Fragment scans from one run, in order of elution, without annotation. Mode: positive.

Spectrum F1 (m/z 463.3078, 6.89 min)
strong (>30%): 463.3020
medium (5-30%): 118.9783 188.9258 215.0874 217.1177 220.9141 262.9285 292.8995 312.9273 335.2224 337.1660 338.1584 340.0420 350.9244 354.3739 356.0805 358.8800 375.8763 381.1187 388.9011 407.8349 414.8216

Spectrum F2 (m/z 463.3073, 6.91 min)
strong (>30%): 463.3051
medium (5-30%): 198.0481 199.0280 285.1686 286.8852 294.3108 294.3352 301.1378 303.1858 310.9309 312.3271 312.9696 326.3619 337.1601 341.0815 356.8320 358.9178 417.2531 419.0193 422.8533 424.8527 452.4633

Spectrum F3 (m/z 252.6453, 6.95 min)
strong (>30%): 118.9219 136.9323 154.9453 174.9467
medium (5-30%): 122.9266 128.0493 129.0060 137.9324 140.9341 161.9685 162.9476 172.9532 176.9627 179.9720 190.9706 192.9604 193.9639 195.0861 195.9042 198.9662 230.9192 234.9397

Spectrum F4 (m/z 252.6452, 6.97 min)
strong (>30%): 118.9221 136.9318 154.9434 175.9543
medium (5-30%): 99.9866 116.0036 134.9569 150.9793 152.9444 158.9585 159.9486 162.0901 172.9472 181.9343 187.9205 192.1425 201.0743 208.9529 209.9590 212.9620 230.9929 239.9298

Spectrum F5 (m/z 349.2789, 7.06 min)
strong (>30%): 123.0816 179.1443 293.2136
medium (5-30%): 105.0717 107.0860 109.0657 109.1014 119.0863 121.1040 124.0839 133.1020 151.1129 159.1149 163.1228 166.1051 167.1377 180.1496 192.1451 292.2592 294.2152 307.2288 331.2674

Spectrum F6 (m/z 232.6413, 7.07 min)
strong (>30%): 184.0942 191.9386 193.1004
medium (5-30%): 123.0809 140.9260 145.0739 146.9923 149.0147 166.0845 167.0323 168.9255 175.0872 176.9305 177.1317 181.0895 184.0663 189.0487 194.1198 195.0998 209.9521 212.1139 221.1268

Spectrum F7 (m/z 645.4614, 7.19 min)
strong (>30%): 104.1092 132.1045 645.4541
medium (5-30%): 105.1092 178.1071 179.1109 184.0937 252.1409 253.1467 306.9470 315.1848 327.2760 365.1394 377.1741 413.9468 494.8029 506.7068 549.4446 585.3350 586.3514 614.2649 640.1006

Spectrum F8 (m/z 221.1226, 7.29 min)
strong (>30%): 98.9782 107.0048 112.9948 117.0699 131.0029 131.0889 134.9937 149.0119
medium (5-30%): 95.0870 107.0974 119.0877 125.0449 127.0625 134.0036 134.9440 138.0702 140.0791 158.9694 172.0776 181.9798 182.9987 200.0764

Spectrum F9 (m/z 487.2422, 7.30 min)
strong (>30%): 367.1946 368.1998
medium (5-30%): 133.0033 158.9583 176.9960 200.0539 223.0665 240.8800 249.0781 267.0912 270.9134 311.1341 323.2161 351.2000 363.1790 365.0056 367.0466 371.1781 372.8570 378.8256 396.8570 423.2253

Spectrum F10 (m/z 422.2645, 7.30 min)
strong (>30%): 403.2856 404.2860
medium (5-30%): 129.0692 132.0045 149.0132 157.1245 179.0413 214.9121 220.9493 224.1289 259.8940 265.0656 292.9775 316.8859 318.9013 326.1997 350.8606 361.8263 367.1960 404.3168 419.2755 420.2805

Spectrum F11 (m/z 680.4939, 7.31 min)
strong (>30%): 184.0753
medium (5-30%): 185.0793 257.1932 353.2019 367.1913 421.2909 505.8281 510.2780 530.2547 538.7944 548.1568 563.6691 563.7431 569.7047 577.7177 595.7607 629.1550 631.1843 632.2037 648.6622 673.1733 680.4902

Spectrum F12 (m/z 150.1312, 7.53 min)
strong (>30%): 134.0978 135.1058
medium (5-30%): 120.0817 121.0860 136.1082 150.1290
weak (<5%): 91.0583 106.0680 107.0743 108.0803 117.0695

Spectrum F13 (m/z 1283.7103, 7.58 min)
strong (>30%): 653.3444 654.3477
medium (5-30%): 655.3516
weak (<5%): 657.9893 1038.2408

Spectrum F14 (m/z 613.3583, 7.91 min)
strong (>30%): 119.0900 149.0564 149.0960 163.1140 173.0981 173.1338 181.1033 183.1190 185.0959 197.0981 197.1329 199.1137 213.1615 223.1480 225.1690 227.1087 237.0929 237.1643 317.1823 319.2027 553.3320 554.3294

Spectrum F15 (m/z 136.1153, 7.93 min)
strong (>30%): 121.0890
medium (5-30%): 91.0534 94.0718 106.0653 107.0705 109.0898 118.0638 120.0815 121.1193 122.0930 123.1018 134.1036 136.1136

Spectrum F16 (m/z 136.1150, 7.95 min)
strong (>30%): 106.0671 121.0895 134.0980 136.1151
medium (5-30%): 88.9540 91.0516 105.0579 111.0630 119.0780 120.0799 122.0906
weak (<5%): 118.0638

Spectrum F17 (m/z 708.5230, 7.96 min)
strong (>30%): 184.0739
medium (5-30%): 185.0755 186.0785 198.1722 209.1338 251.0953 295.1546 307.1484 376.8601 424.2327 424.2696 428.8896 434.6999 462.8333 469.1356 479.8255 500.7603 525.4671 600.7155 654.3918 706.4608 706.5084

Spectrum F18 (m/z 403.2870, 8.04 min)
strong (>30%): 385.2758
medium (5-30%): 104.1138 107.0214 118.9957 162.9502 180.9532 189.0298 206.0632 206.1118 242.9169 245.0899 278.9254 318.7951 338.8871 341.1219 341.2079 342.1849 363.2911 364.8577 371.2567 386.2681 386.2996

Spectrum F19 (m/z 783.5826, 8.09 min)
strong (>30%): 403.2819
medium (5-30%): 123.0480 184.0774 226.9506 291.1550 379.1206 385.2730 386.2686 393.8463 401.2923 402.8387 403.3582 404.2891 405.2790 411.4239 540.8112 581.8108 601.4536 618.7960 630.7544 714.4085 725.4319

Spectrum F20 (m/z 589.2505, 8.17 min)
strong (>30%): 589.2424
medium (5-30%): 145.1006 171.1160 184.0721 276.8918 281.1368 308.0567 331.2627 386.1786 401.3344 485.2476 500.7838 515.1863 516.2303 527.1897 529.2234 530.2373 557.3330 563.3724 587.2094 587.2432 587.3878

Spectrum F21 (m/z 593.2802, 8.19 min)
strong (>30%): 281.1432 306.8909 309.2137 313.2090 318.9691 338.2791 351.2338 359.2495 373.2609 389.1994 392.8711 403.7737 408.3534 491.7349 492.2603 509.2314 533.2453 590.2075 590.2451 591.2644 591.3103 591.5814

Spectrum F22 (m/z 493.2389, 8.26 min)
strong (>30%): 331.1366
medium (5-30%): 101.0242 107.0523 129.0490 149.0062 161.1318 173.1359 178.9742 203.0548 220.9468 223.1145 231.0464 261.0539 266.2078 275.1197 288.9207 329.1208 334.8875 361.1837 385.1546 393.7753 398.1591

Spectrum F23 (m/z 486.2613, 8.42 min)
strong (>30%): 228.0639 315.1662 335.1453 341.1803 342.1824 361.1582 486.2622
medium (5-30%): 106.0742 205.1640 220.9523 230.9311 247.1690 249.1764 288.9312 291.0153 307.1568 321.0487 330.1872 348.2857 348.6597 349.1591 412.8656

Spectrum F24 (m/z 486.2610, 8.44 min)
strong (>30%): 123.1169 135.1172 289.1455 307.1644 307.2333 335.1428 341.1780 342.1830 344.1457 361.1606 361.6682
medium (5-30%): 98.9782 115.0346 125.0316 131.0893 183.0768 222.9626 233.1941 308.1646 338.2350 343.1885 359.1795

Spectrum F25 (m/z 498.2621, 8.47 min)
strong (>30%): 313.1477 314.1548 341.1823 342.1848 347.1452 361.1589 362.1648
medium (5-30%): 131.0865 170.9964 175.1476 191.9723 193.1287 219.0497 226.9489 266.1185 321.0446 339.2340 356.2383 357.1519 359.2538 361.6597 458.2388

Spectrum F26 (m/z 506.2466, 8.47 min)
strong (>30%): 281.0933 329.1199 357.1505 358.1564
medium (5-30%): 121.1042 158.9638 159.0689 173.1367 185.0209 189.0343 201.0800 214.1719 230.0642 282.2088 285.2257 289.0817 300.6890 331.2223 359.2619 385.1472 493.2810 503.3491

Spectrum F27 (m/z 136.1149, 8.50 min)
strong (>30%): 106.0663 120.0826 121.0900 136.1134
medium (5-30%): 92.0591 104.0509 105.0561 107.0695 108.0781 120.0596 121.8588 122.0919 122.9884 134.0978

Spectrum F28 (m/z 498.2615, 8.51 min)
strong (>30%): 191.9716 226.9554 280.1321 313.1486 341.1784 347.1454 348.1515 359.2581 361.1600 413.2336 498.2556
medium (5-30%): 101.0261 145.0526 158.9636 266.1185 275.1129 279.0376 295.0664 331.2278 331.6539 360.8168 362.1639

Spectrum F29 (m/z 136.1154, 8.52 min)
strong (>30%): 91.0537 106.0695 120.0812 121.0914 122.0895 134.1012 136.1150
medium (5-30%): 93.0605 95.0833 103.0536 107.0715 108.0864 121.9687 122.0170 132.0779 133.0885

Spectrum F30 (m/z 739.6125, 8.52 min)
strong (>30%): 381.2983
medium (5-30%): 158.9661 200.9503 270.9892 299.2311 330.9222 344.8777 359.1403 379.2717 381.3503 382.2035 382.3021 383.3055 392.1695 398.8662 432.1693 464.2740 493.9443 708.9612
weak (<5%): 360.2462 467.1128 654.8056

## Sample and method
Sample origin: Acropora yongei
Instrument: maXis
Method: C18 UPLC, positive ESI, maXis Q-TOF
Material: coral tissue extract
Extract: 70% methanol
Title: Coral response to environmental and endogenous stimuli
